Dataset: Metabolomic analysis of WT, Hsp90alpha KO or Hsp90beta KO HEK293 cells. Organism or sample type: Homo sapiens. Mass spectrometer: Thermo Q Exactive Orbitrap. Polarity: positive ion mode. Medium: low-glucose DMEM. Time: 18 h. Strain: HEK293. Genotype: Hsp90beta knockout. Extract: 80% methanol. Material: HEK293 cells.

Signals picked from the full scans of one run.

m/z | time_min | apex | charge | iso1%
472.347 | 1.79 | 2.1e5 | 1 | 25
730.537 | 1.79 | 1.9e5 | 1 | 46
782.568 | 1.79 | 1.8e5 | 1 | 53
512.343 | 1.79 | 1.3e5 | 1 | 27
780.552 | 1.79 | 1.2e5 | 1 | 47
414.306 | 1.79 | 1.1e5 | 1 | 25
532.384 | 1.79 | 1.1e5 | 1 | 30
398.311 | 1.79 | 1.0e5 | 1 | 22
576.410 | 1.79 | 9.1e4 | 1 | 45
620.436 | 1.79 | 8.7e4 | 1 | 32
688.447 | 1.79 | 7.4e4 | 1 | 38
806.567 | 1.79 | 6.5e4 | 1 | 58
684.202 | 1.79 | 5.7e4 | 1 | 59
735.562 | 1.79 | 5.5e4 | - | -
395.311 | 1.79 | 5.4e4 | - | -
754.536 | 1.79 | 5.1e4 | 1 | 50
766.536 | 1.79 | 5.1e4 | 1 | 55
428.321 | 1.79 | 4.9e4 | - | -
772.583 | 1.79 | 4.8e4 | 1 | 54
570.384 | 1.79 | 4.8e4 | - | -
758.220 | 1.79 | 4.4e4 | 1 | 75
832.583 | 1.79 | 4.2e4 | 1 | 67
119.085 | 1.79 | 3.9e4 | - | -
794.603 | 1.79 | 3.4e4 | 1 | 34
716.478 | 1.79 | 3.4e4 | - | -
375.214 | 1.79 | 3.3e4 | - | -
744.588 | 1.79 | 2.9e4 | - | -
768.551 | 1.79 | 2.6e4 | - | -
558.421 | 1.79 | 2.5e4 | - | -
728.520 | 1.79 | 2.4e4 | - | -
488.357 | 1.81 | 1.1e5 | 1 | 34
704.521 | 1.81 | 7.5e4 | 1 | 60
616.390 | 1.81 | 6.2e4 | 1 | 39
746.567 | 1.81 | 6.1e4 | 1 | 59
558.348 | 1.81 | 5.0e4 | - | -
452.321 | 1.81 | 4.6e4 | - | -
84.057 | 1.81 | 4.3e4 | - | -
135.080 | 1.81 | 3.5e4 | - | -
352.233 | 1.81 | 2.4e4 | - | -
88.320 | 1.81 | 2.3e4 | - | -
